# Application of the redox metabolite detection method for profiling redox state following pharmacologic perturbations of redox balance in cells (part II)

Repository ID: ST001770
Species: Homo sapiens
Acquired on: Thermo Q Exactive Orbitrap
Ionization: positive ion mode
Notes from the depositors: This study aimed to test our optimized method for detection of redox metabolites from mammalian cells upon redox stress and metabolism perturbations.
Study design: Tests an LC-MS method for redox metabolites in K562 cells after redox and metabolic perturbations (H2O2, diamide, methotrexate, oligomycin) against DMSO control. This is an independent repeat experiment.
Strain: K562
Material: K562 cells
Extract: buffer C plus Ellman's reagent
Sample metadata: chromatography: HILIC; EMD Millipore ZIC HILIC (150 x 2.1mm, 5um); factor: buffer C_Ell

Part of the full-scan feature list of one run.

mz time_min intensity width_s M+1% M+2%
274.201 2.34 1.5e5 19 - -
195.113 2.34 1.4e5 13 - -
383.398 2.34 1.3e5 41 - -
308.069 2.36 2.2e5 20 - -
212.149 2.38 7.4e5 13 - -
245.953 2.38 2.6e5 11 - -
214.090 2.38 2.2e5 52 - -
296.135 2.38 2.2e5 15 - -
239.066 2.38 1.9e5 19 - -
227.175 2.38 1.6e5 45 - -
769.555 2.38 1.1e5 13 - -
432.106 2.38 1.0e5 13 - -
117.091 2.38 8.3e4 9 - -
159.117 2.38 7.2e4 9 - -
90.091 2.38 6.2e4 9 - -
84.509 2.42 8.7e5 32 - -
144.048 2.42 1.6e5 9 - -
172.152 2.45 8.7e4 17 - -
123.091 2.49 2.6e5 30 - -
169.133 2.49 1.6e5 19 - -
214.107 2.49 1.5e5 15 - -
139.086 2.49 1.3e5 9 - -
178.086 2.49 1.1e5 22 - -
328.011 2.49 7.7e4 9 - -
127.039 2.52 8.1e5 11 - -
167.081 2.52 2.2e5 13 - -
267.144 2.52 2.1e5 22 - -
161.096 2.52 1.3e5 50 - -
172.097 2.52 1.2e5 15 - -
136.021 2.52 1.2e5 19 - -
199.096 2.52 8.1e4 13 - -
205.086 2.52 7.3e4 13 - -
197.081 2.56 6.1e5 11 - -
125.107 2.56 5.7e5 13 - -
181.026 2.56 1.9e5 9 - -
191.164 2.56 1.5e5 50 - -
792.589 2.56 1.4e5 11 - -
75.093 2.56 1.3e5 39 - -
208.096 2.56 1.1e5 15 - -
143.154 2.56 1.0e5 37 - -
728.518 2.56 7.2e4 9 - -
759.230 2.56 7.1e4 15 - -
138.091 2.56 6.7e4 9 - -
691.545 2.56 6.2e4 9 - -
728.557 2.56 6.2e4 11 - -
188.128 2.60 1.7e5 19 - -
138.066 2.60 1.2e5 9 - -
184.097 2.60 1.1e5 15 - -
513.356 2.60 8.3e4 24 - -
186.196 2.60 6.7e4 17 - -
125.071 2.63 2.8e5 30 - -
171.138 2.63 1.5e5 52 - -
720.872 2.63 1.3e5 11 - -
125.036 2.63 9.6e4 24 - -
252.997 2.63 8.6e4 22 - -
769.554 2.63 6.2e4 13 - -
93.037 2.67 8.5e5 11 - -
240.142 2.67 2.3e5 26 - -
91.054 2.67 1.6e5 24 - -
437.046 2.67 6.7e4 13 - -
196.154 2.71 7.7e5 13 - -
89.060 2.71 6.3e5 13 - -
170.044 2.71 5.1e5 17 - -
138.102 2.71 3.8e5 67 - -
74.098 2.71 2.1e5 22 - -
133.086 2.71 2.0e5 13 - -
129.138 2.71 2.0e5 41 - -
100.076 2.71 1.8e5 22 - -
76.039 2.71 1.7e5 17 - -
568.991 2.71 1.2e5 19 - -
128.953 2.71 1.2e5 28 - -
136.021 2.71 1.1e5 17 - -
358.207 2.71 8.7e4 11 - -
260.185 2.74 5.9e5 19 - -
515.169 2.74 5.7e5 37 28 -
431.035 2.74 4.4e5 24 22 -
251.123 2.74 3.0e5 17 - -
206.138 2.74 2.9e5 13 - -
184.181 2.74 2.6e5 93 - -
188.055 2.74 2.6e5 19 - -
209.128 2.74 1.9e5 19 - -
509.184 2.74 1.6e5 15 - -
222.079 2.74 1.5e5 15 - -
368.163 2.74 9.6e4 11 - -
238.045 2.74 9.3e4 15 - -
643.483 2.74 9.2e4 24 - -
157.097 2.74 8.4e4 11 - -
417.037 2.74 8.3e4 11 - -
324.216 2.74 7.2e4 11 - -
74.113 2.74 7.2e4 9 - -
212.143 2.74 6.8e4 13 - -
429.278 2.74 6.1e4 15 - -
155.118 2.74 6.0e4 13 - -
210.196 2.78 6.7e5 97 14 -
332.330 2.78 5.3e5 114 - -
211.107 2.78 3.2e5 13 - -
342.211 2.78 2.5e5 22 - -
360.362 2.78 1.9e5 54 - -
402.357 2.78 1.9e5 35 - -
145.170 2.78 1.7e5 48 - -
280.175 2.78 1.6e5 24 - -
476.394 2.78 1.6e5 13 - -
532.384 2.78 1.5e5 39 - -
252.180 2.78 1.5e5 24 - -
147.168 2.78 1.1e5 37 - -
111.092 2.78 1.1e5 35 - -
459.415 2.78 1.0e5 32 - -
312.227 2.78 1.0e5 22 - -
119.089 2.78 9.5e4 35 - -
74.060 2.78 9.4e4 26 - -
207.122 2.78 9.0e4 15 - -
690.540 2.78 8.7e4 15 - -
455.112 2.78 8.2e4 15 - -
206.084 2.78 8.1e4 15 - -
234.185 2.78 8.1e4 30 - -
787.662 2.78 8.0e4 15 - -
112.112 2.78 7.2e4 9 - -
342.299 2.78 7.1e4 11 - -
394.352 2.78 6.9e4 13 - -
74.523 2.78 5.3e4 9 - -
245.095 2.81 7.3e5 24 - -
296.098 2.81 4.3e5 15 - -
169.097 2.81 2.1e5 26 - -
158.165 2.81 1.5e5 39 - -
217.107 2.81 1.1e5 22 - -
181.108 2.81 1.1e5 13 - -
532.439 2.81 1.0e5 24 - -
488.300 2.81 1.0e5 19 - -
147.091 2.81 9.6e4 32 - -
154.005 2.81 7.8e4 9 - -
358.294 2.81 7.5e4 13 - -
289.248 2.81 7.4e4 24 - -
185.128 2.81 6.3e4 9 - -
175.119 2.85 6.0e5 13 - -
290.152 2.85 2.7e5 13 - -
86.060 2.85 2.2e5 11 - -
181.097 2.85 1.7e5 13 - -
130.061 2.85 1.3e5 9 - -
187.060 2.85 1.0e5 11 - -
354.284 2.85 7.0e4 13 - -
137.071 2.89 1.4e5 15 - -
234.076 2.92 6.8e5 67 - -
314.180 2.92 4.7e5 28 - -
187.126 2.92 2.2e5 122 - -
144.065 2.92 1.7e5 13 - -
154.044 2.92 1.7e5 41 - -
219.174 2.92 1.6e5 45 - -
402.176 2.92 1.4e5 19 - -
297.153 2.92 1.4e5 22 - -
118.065 2.92 6.7e4 9 - -
425.137 2.96 9.3e5 26 - -
180.065 2.96 8.4e5 15 - -
202.180 2.96 8.3e5 142 - -
155.081 2.96 7.7e5 17 - -
79.015 2.96 7.3e5 13 - -
199.180 2.96 5.1e5 129 - -
275.105 2.96 3.3e5 22 - -
331.001 2.96 2.9e5 139 - -
464.372 2.96 2.5e5 88 - -
105.033 2.96 2.5e5 17 - -
224.029 2.96 2.4e5 15 - -
536.165 2.96 2.4e5 110 - -
480.047 2.96 1.9e5 22 - -
284.934 2.96 1.9e5 35 - -
339.263 2.99 1.1e6 97 24 -
83.060 2.99 1.1e6 9 - -
268.960 2.99 8.7e5 41 - -
174.055 2.99 6.4e5 13 - -
172.115 2.99 4.4e5 144 - -
448.362 2.99 3.6e5 105 - -
277.118 2.99 2.6e5 15 - -
620.434 2.99 2.5e5 6 - -
409.182 2.99 2.5e5 58 - -
514.931 2.99 2.5e5 26 - -
304.299 2.99 2.2e5 43 - -
272.112 2.99 2.0e5 15 - -
416.354 2.99 2.0e5 17 - -
152.047 3.03 5.6e5 120 - -
158.034 3.03 3.7e5 13 - -
212.992 3.03 3.4e5 13 - -
197.015 3.03 3.2e5 11 - -
156.065 3.03 2.6e5 49 - -
190.050 3.07 7.0e5 15 - -
79.016 3.07 6.4e5 11 - -
120.048 3.07 6.0e5 13 - -
79.012 3.07 6.0e5 13 - -
79.030 3.07 4.8e5 11 - -
431.383 3.07 4.5e5 80 - -
129.075 3.07 4.3e5 11 - -
79.011 3.07 3.5e5 6 - -
151.096 3.07 2.7e5 54 - -
490.109 3.07 2.6e5 6 - -
330.165 3.07 2.1e5 17 - -
426.140 3.07 1.8e5 9 - -
420.331 3.10 7.2e5 118 - -
131.162 3.10 3.0e5 77 - -
763.593 3.10 2.2e5 28 - -
215.139 3.10 2.1e5 13 - -
292.165 3.10 2.1e5 9 - -
748.579 3.10 1.7e5 6 - -
